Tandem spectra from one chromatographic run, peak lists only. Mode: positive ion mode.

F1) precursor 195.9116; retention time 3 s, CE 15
101.9189 100.0 | 117.9377 46.0 | 132.0896 63.9 | 138.9508 45.9
156.9615 46.0 | 156.9748 62.0 | 161.8544 84.0 | 174.8401 76.0
177.1142 52.0 | 192.0860 48.0

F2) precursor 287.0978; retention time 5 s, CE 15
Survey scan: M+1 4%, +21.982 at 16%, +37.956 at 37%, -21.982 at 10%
120.9528 13.4 | 162.1277 15.7 | 166.9281 11.4 | 209.8758 100.0
209.9395 11.9 | 231.8652 17.2 | 236.0498 15.3 | 245.8965 12.5
250.9063 17.6 | 251.8999 24.3

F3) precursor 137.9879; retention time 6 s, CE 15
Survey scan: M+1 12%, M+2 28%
121.0402 100.0

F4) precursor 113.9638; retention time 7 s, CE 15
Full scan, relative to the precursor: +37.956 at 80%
106.2761 100.0

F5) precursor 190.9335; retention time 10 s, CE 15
107.0463 50.0 | 128.9076 100.0 | 132.1319 91.2 | 133.9112 64.7
135.0418 44.1 | 146.1060 41.2 | 146.1729 55.9 | 168.9189 50.0
184.2278 50.0 | 189.1625 79.4

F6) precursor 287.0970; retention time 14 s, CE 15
144.0641 13.9 | 149.9069 26.3 | 171.8554 15.3 | 175.9173 30.7
192.8687 14.8 | 192.8737 17.3 | 195.0487 13.9 | 209.8711 100.0
228.8855 25.7 | 251.9016 21.9

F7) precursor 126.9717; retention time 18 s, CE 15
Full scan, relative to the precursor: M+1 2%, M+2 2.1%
109.1354 100.0 | 111.6391 71.4 | 117.0136 95.2 | 118.7500 93.6

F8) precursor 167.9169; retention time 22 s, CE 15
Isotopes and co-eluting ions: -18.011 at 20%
124.0498 100.0 | 130.2178 87.5

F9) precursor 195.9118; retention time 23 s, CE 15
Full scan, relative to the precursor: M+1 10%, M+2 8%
105.8989 29.0 | 118.9210 37.6 | 126.0975 69.6 | 136.9306 42.0
138.0679 27.5 | 138.9503 39.1 | 148.0155 29.0 | 155.9910 100.0
156.9616 58.0 | 179.0859 65.2

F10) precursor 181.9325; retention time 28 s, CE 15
102.9319 65.3 | 145.0353 93.1 | 154.9101 68.9 | 155.1177 100.0

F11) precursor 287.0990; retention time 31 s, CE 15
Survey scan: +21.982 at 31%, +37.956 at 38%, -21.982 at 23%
133.9365 21.5 | 157.9017 19.0 | 166.9336 25.3 | 180.8509 27.2
184.8950 24.7 | 209.8670 28.6 | 209.8719 100.0 | 209.8783 19.7
227.8831 27.9 | 253.0432 21.5

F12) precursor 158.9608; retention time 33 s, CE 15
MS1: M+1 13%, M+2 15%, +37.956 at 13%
116.2248 100.0 | 132.4665 43.8

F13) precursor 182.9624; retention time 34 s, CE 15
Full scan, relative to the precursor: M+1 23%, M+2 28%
100.0868 100.0 | 103.0183 44.7 | 108.9555 58.8 | 114.9549 58.9
126.9747 48.2 | 127.9707 57.1 | 142.9498 67.9 | 143.9123 50.0
145.9830 37.5 | 170.0702 44.7

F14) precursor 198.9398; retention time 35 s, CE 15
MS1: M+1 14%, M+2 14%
108.9604 94.1 | 108.9643 41.0 | 109.9652 100.0 | 112.9208 43.8
114.9534 33.1 | 116.9329 50.9 | 118.9636 40.2 | 119.0883 33.1
140.9174 76.0 | 188.9420 80.5

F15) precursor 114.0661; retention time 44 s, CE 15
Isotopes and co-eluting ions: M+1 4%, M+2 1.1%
114.0662 100.0

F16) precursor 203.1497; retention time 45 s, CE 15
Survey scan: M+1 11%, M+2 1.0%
101.9585 59.5 | 102.9429 63.9 | 110.0947 62.2 | 120.9544 89.2
124.0765 75.7 | 125.0780 70.3 | 144.0985 64.8 | 158.0642 51.4
158.1288 100.0 | 203.1482 86.5

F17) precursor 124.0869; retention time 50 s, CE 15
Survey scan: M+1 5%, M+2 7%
108.0454 67.2 | 108.0744 51.5 | 108.0903 28.1 | 109.0217 37.5
109.0395 100.0 | 109.0513 40.2

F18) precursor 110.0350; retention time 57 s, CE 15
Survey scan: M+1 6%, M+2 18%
109.0413 100.0

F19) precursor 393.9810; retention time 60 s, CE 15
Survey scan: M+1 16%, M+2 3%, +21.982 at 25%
114.9510 41.4 | 122.9730 33.8 | 129.9723 38.4 | 131.9491 53.4
145.9677 78.9 | 157.9674 47.5 | 173.9599 62.4 | 201.9563 100.0
205.0040 35.3 | 359.7291 36.8

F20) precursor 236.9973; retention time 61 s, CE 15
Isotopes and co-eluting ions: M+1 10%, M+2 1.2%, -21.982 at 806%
109.0406 28.8 | 113.0425 23.5 | 133.9135 34.0 | 134.0356 29.4
145.0732 26.8 | 149.9654 24.2 | 165.0650 89.3 | 179.0806 56.2
195.0777 35.0 | 196.0967 100.0

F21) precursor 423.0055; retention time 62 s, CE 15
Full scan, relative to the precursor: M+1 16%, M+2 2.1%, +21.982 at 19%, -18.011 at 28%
118.9208 21.3 | 124.9905 100.0 | 131.9925 28.8 | 142.0320 73.5
150.9716 52.3 | 154.0177 23.0 | 168.9784 51.4 | 169.0418 26.1
193.0608 19.9 | 391.2319 19.9

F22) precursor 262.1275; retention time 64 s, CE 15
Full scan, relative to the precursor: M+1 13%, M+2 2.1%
101.0205 59.6 | 103.0420 98.0 | 127.0214 62.0 | 127.9526 60.0
130.0529 62.0 | 130.0859 80.0 | 138.0068 94.0 | 181.9892 100.0
197.0731 60.0 | 198.9816 64.0

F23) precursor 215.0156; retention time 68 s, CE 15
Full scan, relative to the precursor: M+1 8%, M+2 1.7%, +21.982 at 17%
106.0639 35.3 | 117.0720 37.6 | 118.9214 68.2 | 119.0596 45.9
130.0851 42.4 | 136.0751 100.0 | 136.9301 87.6 | 139.0028 50.6
151.0874 67.0 | 155.0007 42.4

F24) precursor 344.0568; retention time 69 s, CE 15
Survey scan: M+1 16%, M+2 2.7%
126.9509 98.8 | 132.0451 44.2 | 132.9968 46.5 | 136.9916 57.2
154.9981 41.9 | 164.9860 100.0 | 170.0418 57.0 | 182.9976 90.7
228.9679 41.9 | 344.0554 48.5

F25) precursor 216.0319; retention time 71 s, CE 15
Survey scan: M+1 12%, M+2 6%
118.9181 23.5 | 119.0495 15.6 | 136.0762 14.5 | 136.9322 18.3
137.9401 14.1 | 139.0485 16.4 | 139.9720 26.2 | 148.0605 100.0
148.0659 38.4 | 158.0553 17.9

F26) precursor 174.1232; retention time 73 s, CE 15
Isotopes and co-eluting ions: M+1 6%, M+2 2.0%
106.0650 100.0 | 117.9355 31.1 | 120.0801 77.5 | 131.0865 50.8
133.0515 95.6 | 136.9280 93.3 | 159.0670 37.8 | 159.0817 64.5
160.9875 42.2 | 174.1227 88.9

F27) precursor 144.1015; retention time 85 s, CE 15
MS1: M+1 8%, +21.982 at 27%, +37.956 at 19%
103.0410 100.0 | 132.0439 93.3 | 144.1035 96.7

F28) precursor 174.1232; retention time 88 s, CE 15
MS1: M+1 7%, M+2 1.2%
101.9386 17.8 | 105.0558 28.7 | 107.0742 23.9 | 108.8565 18.5
125.0742 23.3 | 131.0739 15.7 | 132.0443 16.4 | 144.0837 17.1
155.9201 23.9 | 174.1241 100.0

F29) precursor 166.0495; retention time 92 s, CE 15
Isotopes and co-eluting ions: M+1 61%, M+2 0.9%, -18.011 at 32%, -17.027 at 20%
103.0519 11.3 | 110.0351 84.7 | 120.0806 85.0 | 122.0405 9.1
124.0515 79.0 | 125.0516 7.7 | 138.1023 7.2 | 141.0419 21.5
148.0390 100.0 | 166.0511 57.0

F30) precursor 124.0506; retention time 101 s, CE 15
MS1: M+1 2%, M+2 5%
124.0514 100.0

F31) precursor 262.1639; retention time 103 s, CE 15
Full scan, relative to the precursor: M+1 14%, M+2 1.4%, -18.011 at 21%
124.0765 20.7 | 127.0524 16.5 | 144.1021 100.0 | 145.0489 52.7
173.0854 16.7 | 178.0508 26.3 | 188.1111 18.9 | 202.1122 16.5
211.7700 15.5 | 222.0126 31.5

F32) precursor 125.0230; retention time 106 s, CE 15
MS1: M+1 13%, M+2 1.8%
108.0447 100.0 | 110.0364 100.0 | 114.0345 77.5

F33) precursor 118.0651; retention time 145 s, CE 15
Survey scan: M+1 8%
107.0409 5.8 | 107.8701 6.2 | 111.9092 8.2 | 118.0643 100.0

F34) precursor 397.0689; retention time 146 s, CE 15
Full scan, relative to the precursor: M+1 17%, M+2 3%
121.0619 53.9 | 132.0820 40.4 | 174.0219 66.4 | 208.0353 46.1
210.0856 42.3 | 218.0143 57.7 | 221.0835 48.1 | 223.0625 100.0
223.0904 44.2 | 276.0313 45.2

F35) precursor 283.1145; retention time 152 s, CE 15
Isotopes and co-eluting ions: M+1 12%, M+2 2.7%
123.0458 5.3 | 134.0978 2.7 | 141.0548 5.5 | 143.1259 2.5
154.1224 3.1 | 226.1131 2.7 | 241.7637 3.3 | 252.1106 2.8
280.0986 3.1 | 283.1144 100.0

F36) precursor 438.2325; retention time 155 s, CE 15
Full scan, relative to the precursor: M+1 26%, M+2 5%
119.0500 13.1 | 120.0544 11.5 | 137.0590 100.0 | 137.0628 31.4
217.0945 15.0 | 223.9960 12.0 | 259.1031 12.0 | 263.0889 20.1
274.2312 13.0 | 306.0305 12.0

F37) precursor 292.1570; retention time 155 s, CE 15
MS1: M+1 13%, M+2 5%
130.0861 74.7 | 134.0614 56.6 | 148.0760 65.0 | 167.0364 90.4
210.9740 61.4 | 214.0885 87.9 | 233.0963 100.0 | 247.0979 66.3
250.1064 57.8 | 292.1548 78.3

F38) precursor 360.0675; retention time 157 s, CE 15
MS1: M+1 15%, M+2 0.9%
185.1045 25.1 | 199.0846 36.0 | 200.0954 35.3 | 213.0989 24.5
214.1048 20.1 | 227.1145 33.6 | 241.0964 22.3 | 255.1123 64.9
257.0880 29.1 | 273.1255 100.0

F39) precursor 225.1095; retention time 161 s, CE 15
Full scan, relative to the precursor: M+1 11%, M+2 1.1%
104.0491 75.0 | 117.0720 100.0 | 124.0067 73.1 | 124.0230 78.9
150.9178 73.1 | 152.0608 82.7 | 179.0893 71.1 | 187.0076 75.0
223.0824 84.6 | 225.1093 94.2

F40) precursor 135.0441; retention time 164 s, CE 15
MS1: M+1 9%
104.0547 100.0

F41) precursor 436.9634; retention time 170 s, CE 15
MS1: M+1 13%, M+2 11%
115.0543 30.0 | 119.0487 26.2 | 137.0589 72.0 | 226.9700 20.8
260.1289 36.6 | 263.0885 100.0 | 263.1133 22.0 | 263.1249 28.3
348.1621 24.1 | 372.2422 19.1

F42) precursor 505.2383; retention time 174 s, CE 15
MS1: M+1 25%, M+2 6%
185.0417 17.5 | 190.1398 2.2 | 207.1172 2.9 | 248.0459 2.2
315.1669 2.1 | 329.1329 3.3 | 331.1176 2.2 | 436.7206 2.1
484.9615 3.9 | 505.2388 100.0

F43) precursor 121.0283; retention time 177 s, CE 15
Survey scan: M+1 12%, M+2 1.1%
110.6379 100.0

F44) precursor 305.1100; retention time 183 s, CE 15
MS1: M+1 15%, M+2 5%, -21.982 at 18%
138.9637 72.1 | 143.0459 67.6 | 147.9996 100.0 | 150.9816 60.3
155.0665 63.2 | 157.9840 79.4 | 180.0676 61.2 | 183.0383 95.6
198.0988 64.7 | 203.0338 63.2

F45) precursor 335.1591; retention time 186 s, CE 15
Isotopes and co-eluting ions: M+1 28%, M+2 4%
119.0154 7.7 | 125.0232 100.0 | 132.9953 6.5 | 187.0842 6.8
190.1173 7.1 | 209.0414 35.4 | 209.0497 6.5 | 211.0662 8.3
216.9550 10.8 | 335.1556 9.0

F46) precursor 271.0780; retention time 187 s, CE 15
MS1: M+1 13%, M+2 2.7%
107.0889 13.9 | 133.9801 14.5 | 156.0800 22.0 | 158.0591 20.3
166.9310 14.5 | 173.0758 17.0 | 181.0991 17.3 | 189.9711 100.0
189.9771 16.5 | 207.9831 22.6

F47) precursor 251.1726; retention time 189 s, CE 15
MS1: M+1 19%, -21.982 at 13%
114.0246 65.2 | 121.0137 33.0 | 124.1288 42.0 | 129.0704 38.4
147.0798 48.2 | 150.9068 40.1 | 150.9118 39.0 | 151.9863 33.0
228.0040 44.7 | 251.1713 100.0

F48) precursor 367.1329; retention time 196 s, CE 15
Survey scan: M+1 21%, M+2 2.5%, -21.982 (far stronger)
123.9597 28.2 | 131.0466 30.2 | 135.0784 26.2 | 177.0577 32.2
191.1030 74.5 | 194.1185 25.5 | 232.9864 32.2 | 282.9897 33.5
305.1809 30.2 | 367.1334 100.0

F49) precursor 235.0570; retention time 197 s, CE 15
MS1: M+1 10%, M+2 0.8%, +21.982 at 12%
132.9022 78.0 | 135.9097 53.9 | 139.1802 56.1 | 149.9081 100.0
150.0919 94.5 | 152.9042 63.7 | 166.0512 78.0 | 167.9149 60.7
209.0461 52.7 | 218.0801 56.1

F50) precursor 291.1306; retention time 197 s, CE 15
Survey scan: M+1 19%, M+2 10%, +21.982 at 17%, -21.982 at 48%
116.0542 48.3 | 133.9821 49.4 | 153.0675 43.9 | 162.0590 61.5
165.0509 43.9 | 178.0814 70.3 | 188.0434 44.1 | 221.1388 62.6
233.0106 79.1 | 291.1310 100.0

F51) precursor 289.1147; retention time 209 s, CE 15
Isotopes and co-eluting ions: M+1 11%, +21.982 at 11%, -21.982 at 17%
102.9118 39.6 | 115.0555 66.0 | 122.1283 31.8 | 154.1598 31.8
182.0571 31.2 | 183.8296 35.4 | 203.0684 34.8 | 203.9749 32.4
272.8862 33.0 | 289.1145 100.0

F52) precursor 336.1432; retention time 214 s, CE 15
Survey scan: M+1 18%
125.0234 100.0 | 126.0256 11.8 | 144.1033 12.4 | 175.0397 47.7
176.0437 16.6 | 187.0547 6.6 | 193.0510 16.1 | 277.0650 8.0
277.0763 22.2 | 336.1461 22.1

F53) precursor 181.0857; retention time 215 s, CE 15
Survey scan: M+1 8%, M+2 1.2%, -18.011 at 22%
100.9583 67.3 | 115.0532 55.1 | 129.0578 55.1 | 142.0776 36.7
156.0777 46.9 | 165.0731 100.0 | 165.0924 42.8 | 166.0766 38.8
168.0932 51.0 | 170.0826 48.5

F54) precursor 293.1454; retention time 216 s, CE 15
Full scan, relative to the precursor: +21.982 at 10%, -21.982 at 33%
117.0697 44.9 | 132.0216 58.9 | 142.0648 100.0 | 147.9976 50.7
179.0849 86.3 | 180.8949 74.0 | 191.0905 57.6 | 199.0299 53.0
206.0714 47.9 | 234.0692 47.9

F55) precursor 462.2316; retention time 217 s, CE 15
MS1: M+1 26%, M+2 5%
227.1282 14.0 | 262.0240 8.4 | 286.2008 10.7 | 320.1317 15.7
352.3475 8.4 | 426.1058 8.4 | 441.3879 12.7 | 444.2231 15.4
462.2271 100.0 | 462.2382 37.0

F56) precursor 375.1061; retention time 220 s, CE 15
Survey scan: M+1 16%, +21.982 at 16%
124.0069 35.3 | 131.0490 27.9 | 133.1032 26.2 | 133.9855 27.9
171.0808 100.0 | 178.0094 37.7 | 221.0690 46.7 | 243.9845 58.2
268.0996 37.7 | 294.8282 26.2

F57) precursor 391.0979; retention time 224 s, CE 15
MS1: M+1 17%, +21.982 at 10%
103.0530 68.1 | 109.0632 79.7 | 120.0793 100.0 | 149.0233 52.2
162.0609 59.4 | 213.0854 52.2 | 238.0786 65.2 | 349.0842 50.7
358.1317 75.3 | 366.1883 52.2

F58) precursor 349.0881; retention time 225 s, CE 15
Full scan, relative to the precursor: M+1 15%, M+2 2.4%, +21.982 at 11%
152.8473 83.3 | 160.0777 73.1 | 199.0204 68.0 | 200.9610 100.0
204.8351 76.9 | 217.1689 64.1 | 246.3042 87.2 | 254.1853 88.5
308.0442 88.5 | 345.1833 60.3

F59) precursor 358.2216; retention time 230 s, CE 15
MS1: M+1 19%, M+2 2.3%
105.0686 28.1 | 115.0543 30.0 | 133.0990 55.2 | 146.9596 28.6
174.0203 26.7 | 215.0007 21.9 | 227.1892 21.9 | 228.9924 23.8
282.0201 21.4 | 358.2224 100.0

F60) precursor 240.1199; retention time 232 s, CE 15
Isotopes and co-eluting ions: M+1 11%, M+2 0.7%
106.0414 51.1 | 117.0012 51.1 | 121.1026 66.7 | 130.0639 57.8
165.0746 83.6 | 167.0833 100.0 | 172.0749 71.1 | 177.1143 73.3
181.0745 66.7 | 191.1360 82.2

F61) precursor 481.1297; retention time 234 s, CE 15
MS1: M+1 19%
305.1000 100.0 | 305.1325 3.6 | 305.8394 3.4 | 306.0984 7.4
306.1128 4.4 | 307.1084 4.9 | 307.1187 11.8 | 309.1626 3.6
378.8527 4.9 | 413.2501 3.9

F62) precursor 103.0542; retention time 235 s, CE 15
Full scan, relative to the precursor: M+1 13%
103.0539 100.0

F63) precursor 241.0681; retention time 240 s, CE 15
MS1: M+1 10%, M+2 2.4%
130.0678 35.4 | 145.0754 33.7 | 152.0631 24.8 | 157.0622 37.3
170.0687 67.8 | 170.0746 48.0 | 172.0881 100.0 | 191.0654 30.4
198.0661 98.9 | 198.0713 33.2

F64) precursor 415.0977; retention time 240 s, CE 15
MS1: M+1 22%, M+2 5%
155.0367 87.2 | 174.9864 94.9 | 182.0590 100.0 | 215.9369 64.1
222.0925 69.2 | 237.1085 71.8 | 251.0265 92.3 | 265.1418 79.5
268.8460 100.0 | 356.0315 82.0

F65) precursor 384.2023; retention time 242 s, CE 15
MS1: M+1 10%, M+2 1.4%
129.8784 7.9 | 131.0867 10.8 | 133.1007 10.6 | 149.1314 7.2
167.0352 7.9 | 173.0210 6.8 | 232.1207 9.1 | 241.0882 10.1
312.0480 10.8 | 384.2050 100.0

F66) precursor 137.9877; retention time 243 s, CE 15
138.1020 100.0

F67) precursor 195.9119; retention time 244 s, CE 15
113.9643 63.1 | 118.9210 71.0 | 128.0639 86.9 | 139.0702 39.5
149.0917 44.5 | 151.0568 57.9 | 153.0735 100.0 | 163.0567 97.4
165.0723 84.2 | 169.0690 60.5

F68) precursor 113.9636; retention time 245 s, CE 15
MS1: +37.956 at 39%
107.0409 100.0 | 111.0046 75.6 | 112.1500 68.6

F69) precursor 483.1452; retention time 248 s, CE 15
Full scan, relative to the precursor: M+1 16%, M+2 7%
123.1003 50.0 | 199.9037 98.5 | 219.0672 66.2 | 230.0940 42.7
230.9999 100.0 | 234.0694 67.6 | 248.1224 47.1 | 350.9161 41.2
420.9514 58.8 | 449.1387 64.7

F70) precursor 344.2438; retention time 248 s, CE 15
102.9267 43.7 | 132.1019 35.2 | 149.9742 42.3 | 151.0850 38.0
153.0186 46.5 | 185.1078 100.0 | 199.0573 42.3 | 199.0737 69.0
212.8909 36.6 | 305.0412 63.4

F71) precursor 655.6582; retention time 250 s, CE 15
227.0832 34.3 | 355.0765 33.2 | 382.1630 40.5 | 413.2615 33.7
582.6252 45.6 | 593.9703 58.5 | 620.6450 38.8 | 639.6616 100.0
640.3211 34.9 | 645.6705 51.2

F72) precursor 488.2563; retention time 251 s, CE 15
232.0422 45.5 | 256.0630 48.8 | 293.1048 56.2 | 313.1641 100.0
344.7856 41.3 | 367.1438 62.0 | 378.9210 45.5 | 408.4548 52.1
439.1952 44.6 | 486.2979 42.2

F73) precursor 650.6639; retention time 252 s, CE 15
327.1019 81.3 | 338.8189 67.2 | 484.7106 76.6 | 530.7999 86.0
586.6324 67.2 | 591.3173 86.0 | 600.8322 96.9 | 644.6589 100.0
644.9973 86.0 | 650.6656 68.8

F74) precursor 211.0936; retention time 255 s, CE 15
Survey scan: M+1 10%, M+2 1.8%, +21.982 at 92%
112.9611 96.5 | 120.9536 93.1 | 133.9117 82.8 | 153.0633 82.8
165.0697 65.5 | 182.1085 65.5 | 186.0693 79.3 | 193.9715 100.0
199.1055 72.4 | 202.9813 93.1

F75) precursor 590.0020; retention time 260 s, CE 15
159.1148 77.1 | 168.9558 77.1 | 182.0900 81.2 | 248.1031 72.9
284.2481 75.0 | 312.1189 93.8 | 408.1413 89.6 | 441.7939 93.8
448.2209 93.8 | 566.5884 100.0

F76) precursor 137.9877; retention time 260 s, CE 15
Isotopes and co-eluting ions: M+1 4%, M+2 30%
115.0543 36.5 | 125.0482 100.0

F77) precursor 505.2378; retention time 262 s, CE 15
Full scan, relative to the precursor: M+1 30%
152.1117 7.8 | 185.0396 7.0 | 185.0455 8.7 | 186.0411 6.1
265.1234 7.2 | 270.0562 5.6 | 331.1877 15.1 | 343.1915 7.2
359.1436 6.6 | 505.2368 100.0

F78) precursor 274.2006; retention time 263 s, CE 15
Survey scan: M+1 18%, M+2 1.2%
119.1084 38.9 | 127.0531 51.7 | 130.0632 65.2 | 131.0741 37.4
132.9041 100.0 | 141.0726 41.1 | 145.0611 46.1 | 176.9654 50.0
188.1011 38.9 | 215.1257 50.0

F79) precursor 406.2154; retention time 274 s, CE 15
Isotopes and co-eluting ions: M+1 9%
187.8389 54.9 | 194.1145 29.1 | 222.9737 43.2 | 226.9508 34.1
233.1532 32.4 | 234.1572 32.4 | 241.1980 28.3 | 251.9257 31.6
361.0099 29.1 | 406.2212 100.0

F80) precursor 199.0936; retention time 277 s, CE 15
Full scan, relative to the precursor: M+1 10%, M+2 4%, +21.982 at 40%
107.0857 91.2 | 111.0449 41.2 | 114.9605 52.1 | 117.9333 47.1
123.0359 44.1 | 128.0629 76.5 | 128.1432 61.8 | 129.0711 100.0
171.0448 85.3

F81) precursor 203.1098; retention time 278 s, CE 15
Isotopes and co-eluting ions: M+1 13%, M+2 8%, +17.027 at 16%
101.9931 66.0 | 120.8466 92.4 | 120.8707 83.0 | 120.9728 67.8
126.0866 69.8 | 127.1521 100.0 | 128.0542 62.2 | 131.9252 84.9
140.9463 66.0 | 201.1286 79.2

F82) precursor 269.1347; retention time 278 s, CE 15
130.0859 47.1 | 131.0875 70.0 | 139.8633 88.6 | 146.8342 44.3
150.9166 67.1 | 166.9319 45.7 | 167.0713 100.0 | 174.0950 71.4
178.9104 78.6 | 241.1912 44.3

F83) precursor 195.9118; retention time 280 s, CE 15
109.0317 23.9 | 109.0646 23.9 | 110.0754 100.0 | 118.9164 26.8
128.0663 87.3 | 133.9775 40.8 | 149.1290 25.2 | 166.0764 22.5
167.0861 43.4 | 177.1637 23.9

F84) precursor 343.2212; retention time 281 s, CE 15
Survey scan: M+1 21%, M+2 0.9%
116.0307 19.6 | 133.9844 24.0 | 144.1019 35.1 | 189.1864 28.0
190.2458 18.2 | 198.7922 19.6 | 277.7373 20.4 | 307.2000 25.8
313.8007 18.7 | 343.2215 100.0

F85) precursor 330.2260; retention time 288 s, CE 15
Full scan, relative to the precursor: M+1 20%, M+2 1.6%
131.9856 67.4 | 141.1310 93.0 | 184.0719 86.0 | 202.0838 100.0
205.1219 72.1 | 226.8988 69.8 | 239.1863 71.9 | 247.8767 95.4
253.1948 72.1 | 287.0594 83.7

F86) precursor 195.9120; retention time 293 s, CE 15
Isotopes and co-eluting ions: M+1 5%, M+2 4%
103.9890 20.8 | 116.9708 32.1 | 116.9789 25.5 | 136.9435 30.2
138.0655 100.0 | 141.9556 20.8 | 143.0092 21.7 | 156.9805 29.2
169.8243 30.2 | 179.0823 41.5

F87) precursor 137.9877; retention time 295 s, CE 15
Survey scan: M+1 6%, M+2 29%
114.3358 100.0

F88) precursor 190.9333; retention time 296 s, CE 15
101.0384 33.4 | 107.0488 57.3 | 115.0578 100.0 | 117.0718 30.2
119.0842 62.1 | 121.0983 30.2 | 135.0405 82.8 | 135.0798 31.8
136.0473 35.0 | 147.1209 42.7

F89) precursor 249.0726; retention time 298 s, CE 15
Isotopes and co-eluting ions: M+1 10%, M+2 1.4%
132.9043 79.5 | 133.9119 23.3 | 134.9021 20.1 | 142.9323 25.6
149.9079 100.0 | 150.9134 46.7 | 167.9178 36.6 | 177.9180 36.2
190.9323 37.2 | 220.1203 22.0

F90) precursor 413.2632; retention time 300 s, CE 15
131.0143 27.2 | 184.0870 27.4 | 196.9317 38.0 | 235.1272 26.5
237.1051 75.1 | 237.1122 100.0 | 245.0023 27.4 | 248.8267 31.0
301.1384 42.4 | 384.1923 28.3

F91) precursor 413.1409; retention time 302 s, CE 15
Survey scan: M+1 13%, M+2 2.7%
110.9769 13.4 | 237.1108 100.0 | 243.8871 14.1 | 298.1918 13.0
301.1403 17.9 | 318.1847 19.1 | 329.3135 15.6 | 349.1103 29.4
374.2005 16.4 | 386.2116 19.5

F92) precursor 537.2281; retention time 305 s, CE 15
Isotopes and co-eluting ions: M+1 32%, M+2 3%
213.9725 18.2 | 259.1028 27.5 | 343.1897 54.1 | 361.1901 64.5
361.2000 100.0 | 363.1238 18.7 | 411.9358 15.4 | 464.1831 15.4
471.1591 23.7 | 491.2438 21.9

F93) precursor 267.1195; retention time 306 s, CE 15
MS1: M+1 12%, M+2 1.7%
123.0437 61.1 | 157.8902 62.9 | 163.0607 61.1 | 171.1161 68.5
174.1254 61.1 | 196.0894 66.7 | 223.0739 59.3 | 239.2617 57.4
245.9872 59.3 | 267.1229 100.0

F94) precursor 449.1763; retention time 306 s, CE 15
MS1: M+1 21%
138.0893 4.2 | 163.0764 2.6 | 274.1445 4.0 | 276.1573 41.7
277.1587 6.6 | 286.1138 4.8 | 337.2704 3.7 | 406.1770 2.9
432.1276 2.8 | 449.1776 100.0

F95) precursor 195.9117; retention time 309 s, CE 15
136.0759 40.3 | 140.1695 100.0 | 144.9052 36.1 | 150.9200 40.1
156.0829 47.2 | 157.1058 37.5 | 157.8660 36.1 | 173.8745 41.6
180.0201 61.1 | 189.1439 38.9

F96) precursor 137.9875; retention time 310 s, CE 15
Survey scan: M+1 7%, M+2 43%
113.9995 100.0

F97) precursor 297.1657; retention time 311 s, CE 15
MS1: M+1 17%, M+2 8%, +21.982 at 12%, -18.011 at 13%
128.0637 58.2 | 130.0677 62.8 | 143.0834 60.4 | 166.9355 48.8
167.0438 100.0 | 190.0046 51.2 | 193.1021 46.5 | 204.1370 60.4
225.1251 72.1 | 238.0080 53.5

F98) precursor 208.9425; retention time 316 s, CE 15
124.9549 67.9 | 131.0884 85.7 | 132.9021 100.0 | 138.9612 78.6
148.9496 67.9 | 149.9080 50.0 | 165.0716 57.1 | 191.1193 50.0

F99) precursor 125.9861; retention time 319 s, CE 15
103.0500 100.0

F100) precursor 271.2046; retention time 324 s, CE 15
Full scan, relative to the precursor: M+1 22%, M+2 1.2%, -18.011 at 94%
105.0334 64.9 | 117.1370 81.4 | 128.0591 97.7 | 141.0674 69.8
145.1051 65.1 | 152.9862 62.8 | 162.0124 69.8 | 173.9290 67.5
183.1060 65.1 | 209.1365 100.0

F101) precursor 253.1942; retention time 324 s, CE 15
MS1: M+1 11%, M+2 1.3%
132.9044 54.4 | 133.9105 100.0 | 150.9181 100.0 | 151.9023 77.2
165.9232 56.2 | 167.9166 98.2 | 179.0871 56.2 | 194.0471 63.1
195.9139 86.0 | 199.1496 57.9

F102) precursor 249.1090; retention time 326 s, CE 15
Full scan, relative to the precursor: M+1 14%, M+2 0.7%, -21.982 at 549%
132.9039 49.0 | 133.9111 19.7 | 149.9064 100.0 | 150.9067 14.5
150.9136 23.3 | 151.9234 21.8 | 167.9167 55.6 | 176.0582 12.2
180.9179 13.2 | 190.9335 40.8

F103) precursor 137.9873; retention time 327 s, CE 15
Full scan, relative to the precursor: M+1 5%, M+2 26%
122.1450 100.0

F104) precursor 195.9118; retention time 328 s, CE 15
108.9749 19.7 | 113.9624 100.0 | 117.9356 19.7 | 120.9523 19.7
129.9023 28.2 | 152.0614 26.8 | 153.0740 52.1 | 154.0575 21.1
157.0984 32.4 | 169.0636 38.0

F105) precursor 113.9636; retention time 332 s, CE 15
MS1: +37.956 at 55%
113.2185 100.0

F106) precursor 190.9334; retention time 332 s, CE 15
115.0538 47.2 | 122.0174 58.3 | 150.9134 47.2 | 151.0139 58.3
153.0213 100.0 | 154.0622 77.8 | 157.0623 49.4 | 160.0891 52.8
165.0890 58.3 | 177.0562 86.1

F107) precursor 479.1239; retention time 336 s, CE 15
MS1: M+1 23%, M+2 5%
153.0200 31.7 | 153.0673 14.2 | 214.1682 14.6 | 250.1236 14.9
303.0903 100.0 | 321.0977 14.9 | 382.9037 13.5 | 429.2661 13.8
450.9777 21.1 | 479.1271 58.1

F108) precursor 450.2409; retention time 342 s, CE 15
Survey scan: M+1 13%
113.0447 14.0 | 159.0737 16.7 | 189.0557 15.4 | 226.9479 13.3
258.1058 22.9 | 265.9065 14.7 | 272.0998 13.7 | 274.1008 18.5
371.9712 16.1 | 450.2418 100.0

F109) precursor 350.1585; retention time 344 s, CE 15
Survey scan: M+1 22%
125.0228 100.0 | 153.0778 9.4 | 177.9576 12.8 | 189.0546 11.4
202.1188 17.4 | 226.9974 11.4 | 229.0971 9.4 | 235.0767 11.1
274.8174 11.1 | 307.9859 14.8

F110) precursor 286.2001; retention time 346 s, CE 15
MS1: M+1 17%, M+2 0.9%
125.0943 33.2 | 143.1071 51.1 | 144.1023 75.6 | 159.0769 42.5
159.1205 38.6 | 164.9933 47.2 | 178.0841 30.7 | 221.1374 36.2
248.8778 37.0 | 286.1964 100.0

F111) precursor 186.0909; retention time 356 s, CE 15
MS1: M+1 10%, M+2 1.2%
113.9634 23.9 | 129.8934 35.8 | 130.0728 100.0 | 132.0865 25.4
146.0940 32.8 | 147.0121 26.9 | 147.0793 26.9 | 154.0786 25.4
160.1117 34.3 | 169.1036 53.7

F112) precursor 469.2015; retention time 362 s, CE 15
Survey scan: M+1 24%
131.0176 5.6 | 163.8649 5.5 | 165.0898 36.7 | 293.1710 100.0
294.1755 26.8 | 295.1848 4.3 | 296.1247 9.8 | 349.8709 3.4
370.2644 3.3 | 469.1990 5.9

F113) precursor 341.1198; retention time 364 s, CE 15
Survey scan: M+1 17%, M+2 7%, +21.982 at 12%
105.0697 60.0 | 160.0314 100.0 | 167.0379 60.0 | 185.0318 87.3
195.1171 78.2 | 202.0426 70.9 | 232.0942 60.0 | 239.0683 70.9
240.0926 74.6 | 251.1210 85.4

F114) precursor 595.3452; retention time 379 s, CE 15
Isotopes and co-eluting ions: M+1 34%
166.0852 12.8 | 180.1023 15.9 | 240.9794 8.9 | 345.1799 52.6
346.1843 12.8 | 442.0966 8.6 | 470.2644 74.6 | 471.2658 37.6
586.7466 8.4 | 595.3483 100.0

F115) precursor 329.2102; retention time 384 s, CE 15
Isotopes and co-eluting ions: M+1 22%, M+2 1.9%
104.0080 48.3 | 115.0543 64.1 | 119.0866 49.4 | 143.0838 83.2
149.1333 67.4 | 154.0707 59.6 | 160.0829 48.3 | 205.9273 58.4
249.8273 50.6 | 273.1105 100.0

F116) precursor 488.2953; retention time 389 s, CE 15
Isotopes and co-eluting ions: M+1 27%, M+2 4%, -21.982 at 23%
126.9707 30.3 | 162.1111 46.4 | 169.0633 37.1 | 198.0996 30.9
229.0853 100.0 | 289.1110 30.9 | 314.1725 34.4 | 315.1921 55.0
411.1362 41.8 | 429.1704 78.2

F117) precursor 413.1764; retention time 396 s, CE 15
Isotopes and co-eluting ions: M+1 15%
107.0848 94.3 | 135.0792 59.4 | 145.1005 64.0 | 151.0731 100.0
157.1008 56.0 | 169.0996 68.4 | 181.0883 75.6 | 199.1452 65.4
237.1485 58.2 | 398.3122 69.3

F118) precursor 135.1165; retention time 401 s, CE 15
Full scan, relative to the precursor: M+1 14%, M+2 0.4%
101.3712 53.9 | 120.0821 100.0

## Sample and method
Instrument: Waters SYNAPT G2-S
